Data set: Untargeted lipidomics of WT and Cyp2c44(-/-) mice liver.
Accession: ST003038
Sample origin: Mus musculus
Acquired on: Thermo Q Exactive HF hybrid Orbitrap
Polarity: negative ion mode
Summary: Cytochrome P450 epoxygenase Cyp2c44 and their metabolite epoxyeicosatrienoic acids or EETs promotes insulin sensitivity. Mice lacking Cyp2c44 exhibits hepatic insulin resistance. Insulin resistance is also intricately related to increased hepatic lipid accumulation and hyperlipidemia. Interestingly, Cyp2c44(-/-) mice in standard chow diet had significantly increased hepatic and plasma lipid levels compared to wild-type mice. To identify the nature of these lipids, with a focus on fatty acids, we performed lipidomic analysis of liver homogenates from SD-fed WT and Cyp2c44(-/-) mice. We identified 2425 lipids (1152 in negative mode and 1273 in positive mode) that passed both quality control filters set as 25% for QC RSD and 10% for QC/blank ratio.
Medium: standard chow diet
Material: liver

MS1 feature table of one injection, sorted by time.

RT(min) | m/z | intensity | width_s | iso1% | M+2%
0.25 | 281.2341 | 1.1e5 | 26 | - | -
0.30 | 302.2248 | 1.4e5 | 22 | - | -
0.30 | 281.1593 | 1.1e5 | 13 | - | -
0.45 | 279.2192 | 1.1e5 | 25 | - | -
0.49 | 255.2535 | 1.2e5 | 15 | - | -
0.51 | 281.1627 | 1.2e5 | 9 | - | -
0.53 | 302.2099 | 1.6e5 | 7 | - | -
0.60 | 326.8311 | 1.2e6 | 14 | 9 | 32
0.60 | 298.8362 | 1.6e5 | 13 | - | -
0.60 | 324.8358 | 1.4e5 | 14 | - | -
0.63 | 210.8845 | 5.2e5 | 16 | - | -
0.63 | 232.7643 | 4.3e5 | 15 | - | -
0.63 | 212.8823 | 3.8e5 | 15 | - | -
0.63 | 234.7619 | 3.1e5 | 15 | - | -
0.63 | 230.7667 | 2.3e5 | 15 | - | -
0.63 | 404.8470 | 1.8e5 | 15 | - | -
0.63 | 214.9695 | 1.2e5 | 41 | - | -
0.65 | 476.7766 | 1.2e5 | 17 | - | -
0.67 | 386.8422 | 1.2e5 | 20 | - | -
0.69 | 316.8021 | 1.9e5 | 18 | - | -
0.71 | 318.7991 | 1.2e5 | 16 | - | -
0.94 | 225.8979 | 2.6e5 | 41 | - | -
0.96 | 215.8689 | 2.2e5 | 18 | - | -
0.96 | 217.8660 | 1.4e5 | 16 | - | -
1.21 | 231.9321 | 5.4e5 | 26 | - | -
1.29 | 326.9039 | 3.8e5 | 12 | - | -
1.29 | 530.8666 | 1.9e5 | 10 | - | -
1.29 | 734.8287 | 1.2e5 | 5 | - | -
1.31 | 394.8910 | 6.1e5 | 10 | - | -
1.31 | 842.8285 | 4.7e5 | 6 | - | -
1.31 | 693.8513 | 4.6e5 | 6 | 36 | -
1.31 | 934.7809 | 3.6e5 | 8 | - | -
1.31 | 333.9382 | 2.9e5 | 8 | - | -
1.31 | 659.8581 | 2.8e5 | 6 | 58 | -
1.31 | 462.8790 | 2.7e5 | 10 | - | -
1.31 | 803.8199 | 2.6e5 | 5 | - | -
1.31 | 1132.7972 | 2.5e5 | 6 | - | -
1.31 | 638.8651 | 2.5e5 | 6 | - | -
1.31 | 598.8533 | 2.3e5 | 9 | - | -
1.31 | 884.8102 | 2.1e5 | 4 | - | -
1.31 | 869.3366 | 2.1e5 | 5 | - | -
1.31 | 1106.7917 | 2.1e5 | 5 | - | -
1.31 | 937.3229 | 1.9e5 | 5 | - | -
1.31 | 666.8402 | 1.7e5 | 9 | - | -
1.31 | 499.0429 | 1.6e5 | 8 | - | -
1.31 | 469.9142 | 1.6e5 | 6 | - | -
1.31 | 923.8220 | 1.5e5 | 4 | - | -
1.31 | 265.9508 | 1.4e5 | 8 | - | -
1.33 | 690.8789 | 1.5e6 | 6 | - | -
1.33 | 944.8096 | 1.4e6 | 8 | 15 | 11
1.33 | 782.8316 | 1.4e6 | 8 | 20 | 30
1.33 | 766.8539 | 1.2e6 | 6 | 27 | -
1.33 | 758.8668 | 1.1e6 | 6 | 10 | -
1.33 | 732.8600 | 1.1e6 | 8 | 24 | -
1.33 | 526.8554 | 1.0e6 | 8 | - | -
1.33 | 996.8235 | 1.0e6 | 6 | 18 | -
1.33 | 800.8479 | 9.7e5 | 6 | 22 | -
1.33 | 850.8191 | 9.3e5 | 8 | 19 | 29
1.33 | 594.8426 | 9.1e5 | 8 | - | -
1.33 | 664.8719 | 8.8e5 | 6 | 18 | -
1.33 | 662.8305 | 8.6e5 | 8 | - | -
1.33 | 730.8184 | 8.5e5 | 8 | 18 | 47
1.33 | 834.8416 | 8.5e5 | 6 | - | -
1.33 | 622.8913 | 8.4e5 | 6 | - | -
1.33 | 868.8351 | 8.0e5 | 5 | - | -
1.33 | 1012.7972 | 7.4e5 | 8 | 28 | -
1.33 | 826.8550 | 7.4e5 | 6 | - | -
1.33 | 458.8683 | 7.2e5 | 8 | - | -
1.33 | 902.8283 | 6.6e5 | 6 | - | -
1.33 | 918.8059 | 6.3e5 | 6 | - | -
1.33 | 240.9290 | 6.3e5 | 8 | - | -
1.33 | 1064.8113 | 6.0e5 | 6 | - | -
1.33 | 936.8232 | 5.7e5 | 6 | - | -
1.33 | 774.8403 | 5.7e5 | 8 | - | -
1.33 | 894.8418 | 5.6e5 | 6 | - | -
1.33 | 630.8786 | 5.3e5 | 8 | - | -
1.33 | 706.8531 | 4.9e5 | 8 | 24 | -
1.33 | 866.7930 | 4.8e5 | 8 | - | -
1.33 | 753.8522 | 4.6e5 | 6 | - | -
1.33 | 263.0974 | 4.6e5 | 8 | - | -
1.33 | 719.8588 | 4.5e5 | 6 | - | -
1.33 | 960.7835 | 4.5e5 | 8 | - | -
1.33 | 1080.7843 | 4.4e5 | 6 | - | -
1.33 | 795.8332 | 4.4e5 | 5 | 44 | -
1.33 | 685.8646 | 4.3e5 | 6 | 42 | -
1.33 | 322.8938 | 4.1e5 | 8 | - | -
1.33 | 651.8706 | 4.1e5 | 6 | - | -
1.33 | 986.7934 | 3.9e5 | 5 | - | -
1.33 | 787.8459 | 3.9e5 | 6 | 37 | -
1.33 | 699.3689 | 3.7e5 | 5 | 58 | -
1.33 | 970.8168 | 3.7e5 | 6 | - | -
1.33 | 863.8198 | 3.7e5 | 6 | - | -
1.33 | 596.8400 | 3.7e5 | 8 | - | -
1.33 | 617.8766 | 3.6e5 | 6 | - | -
1.33 | 767.3571 | 3.6e5 | 5 | 89 | -
1.33 | 691.3804 | 3.5e5 | 6 | - | -
1.33 | 460.8656 | 3.4e5 | 8 | - | -
1.33 | 1038.8038 | 3.4e5 | 5 | - | -
1.33 | 528.8524 | 3.3e5 | 8 | - | -
1.33 | 1028.7708 | 3.2e5 | 5 | - | -
1.33 | 401.9261 | 3.2e5 | 6 | - | -
1.33 | 664.8277 | 3.1e5 | 8 | - | -
1.33 | 910.8162 | 3.1e5 | 5 | - | -
1.33 | 835.3441 | 3.0e5 | 5 | - | -
1.33 | 793.3628 | 3.0e5 | 6 | - | -
1.33 | 829.8270 | 3.0e5 | 6 | 46 | -
1.33 | 733.3622 | 3.0e5 | 8 | 88 | -
1.33 | 889.8282 | 3.0e5 | 5 | - | -
1.33 | 962.8304 | 2.9e5 | 5 | - | -
1.33 | 855.8341 | 2.9e5 | 5 | - | -
1.33 | 725.3750 | 2.9e5 | 6 | - | -
1.33 | 1004.8137 | 2.8e5 | 5 | - | -
1.33 | 539.0238 | 2.8e5 | 8 | - | -
1.33 | 1046.7912 | 2.7e5 | 4 | - | -
1.33 | 827.3569 | 2.7e5 | 4 | - | -
1.33 | 748.8357 | 2.7e5 | 5 | - | -
1.33 | 327.9705 | 2.7e5 | 8 | - | -
1.33 | 363.0681 | 2.5e5 | 9 | - | -
1.33 | 897.8145 | 2.3e5 | 5 | - | -
1.33 | 735.8328 | 2.2e5 | 5 | - | -
1.33 | 1072.7991 | 2.2e5 | 5 | - | -
1.33 | 931.8080 | 2.2e5 | 5 | - | -
1.33 | 431.0554 | 2.2e5 | 9 | - | -
1.33 | 596.8836 | 2.2e5 | 5 | - | -
1.33 | 599.9194 | 2.1e5 | 6 | - | -
1.33 | 607.0107 | 2.0e5 | 8 | - | -
1.33 | 1002.7689 | 2.0e5 | 6 | - | -
1.33 | 636.8250 | 2.0e5 | 6 | - | -
1.33 | 625.8642 | 1.9e5 | 5 | - | -
1.33 | 623.3932 | 1.9e5 | 5 | - | -
1.33 | 568.8383 | 1.9e5 | 8 | - | -
1.33 | 861.3497 | 1.9e5 | 4 | - | -
1.33 | 680.8483 | 1.9e5 | 6 | - | -
1.33 | 965.8021 | 1.8e5 | 5 | - | -
1.33 | 318.3561 | 1.8e5 | 6 | - | -
1.33 | 500.8528 | 1.8e5 | 6 | - | -
1.33 | 315.5500 | 1.8e5 | 6 | - | -
1.33 | 903.3302 | 1.6e5 | 4 | - | -
1.33 | 929.3368 | 1.6e5 | 4 | - | -
1.33 | 296.8909 | 1.6e5 | 6 | - | -
1.33 | 622.8449 | 1.6e5 | 8 | - | -
1.33 | 249.9402 | 1.5e5 | 6 | - | -
1.33 | 667.8446 | 1.5e5 | 5 | - | -
1.33 | 247.9868 | 1.4e5 | 6 | - | -
1.33 | 386.8207 | 1.4e5 | 6 | - | -
1.33 | 945.3112 | 1.4e5 | 4 | 149 | -
1.33 | 383.0650 | 1.3e5 | 6 | - | -
1.33 | 976.7590 | 1.2e5 | 5 | - | -
1.33 | 364.8784 | 1.2e5 | 5 | - | -
1.33 | 1007.7842 | 1.2e5 | 4 | - | -
1.33 | 280.9089 | 1.1e5 | 9 | - | -
1.34 | 698.8660 | 1.1e6 | 6 | 19 | -
1.34 | 688.8333 | 1.1e6 | 8 | 15 | 17
1.34 | 620.8456 | 9.9e5 | 8 | - | -
1.34 | 552.8587 | 9.5e5 | 8 | - | -
1.34 | 756.8212 | 9.1e5 | 8 | 23 | 21
1.34 | 824.8091 | 8.7e5 | 8 | 23 | 24
1.34 | 484.8709 | 8.3e5 | 9 | - | -
1.34 | 798.8059 | 7.6e5 | 8 | 19 | 41
1.34 | 892.7969 | 6.3e5 | 8 | 35 | 23
1.34 | 416.8839 | 6.1e5 | 9 | - | -
1.34 | 390.8811 | 5.8e5 | 8 | - | -
1.34 | 727.8455 | 5.2e5 | 5 | - | -
1.34 | 213.0156 | 4.7e5 | 9 | - | -
1.34 | 474.9686 | 4.0e5 | 7 | - | -
1.34 | 821.8410 | 3.8e5 | 5 | - | -
1.34 | 348.8964 | 3.6e5 | 9 | - | -
1.34 | 761.8398 | 3.5e5 | 8 | - | -
1.34 | 978.8051 | 3.3e5 | 5 | - | -
1.34 | 759.3686 | 3.3e5 | 5 | - | -
1.34 | 801.3493 | 3.1e5 | 6 | 69 | -
1.34 | 471.0355 | 3.0e5 | 9 | - | -
1.34 | 657.3872 | 2.9e5 | 5 | - | -
1.34 | 496.9502 | 2.9e5 | 7 | - | -
1.34 | 395.9574 | 2.9e5 | 6 | - | -
1.34 | 665.3743 | 2.8e5 | 4 | 55 | -
1.34 | 1148.7721 | 2.8e5 | 6 | - | -
1.34 | 700.9107 | 2.5e5 | 6 | - | -
1.34 | 816.8241 | 2.4e5 | 5 | - | -
1.34 | 667.9071 | 2.3e5 | 5 | - | -
1.34 | 281.1086 | 2.3e5 | 5 | - | -
1.34 | 746.7925 | 2.3e5 | 5 | - | -
1.34 | 531.9321 | 2.3e5 | 5 | - | -
1.34 | 772.7991 | 2.2e5 | 8 | - | -
1.34 | 809.3380 | 2.2e5 | 5 | - | -
1.34 | 463.9444 | 2.2e5 | 8 | - | -
1.34 | 704.8122 | 2.1e5 | 8 | - | -
1.34 | 868.7912 | 2.1e5 | 6 | - | -
1.34 | 542.9565 | 1.9e5 | 6 | - | -
1.34 | 392.8782 | 1.9e5 | 8 | - | -
1.34 | 769.8266 | 1.9e5 | 5 | - | -
1.34 | 871.8085 | 1.9e5 | 5 | - | -
1.34 | 837.8143 | 1.8e5 | 4 | - | -
1.34 | 814.7798 | 1.8e5 | 5 | - | -
1.34 | 840.7865 | 1.8e5 | 6 | - | -
1.34 | 882.7680 | 1.8e5 | 5 | - | -
1.34 | 1096.7597 | 1.7e5 | 5 | - | -
1.34 | 324.8910 | 1.7e5 | 8 | - | -
1.34 | 920.8047 | 1.7e5 | 5 | - | -
1.34 | 554.8570 | 1.7e5 | 8 | - | -
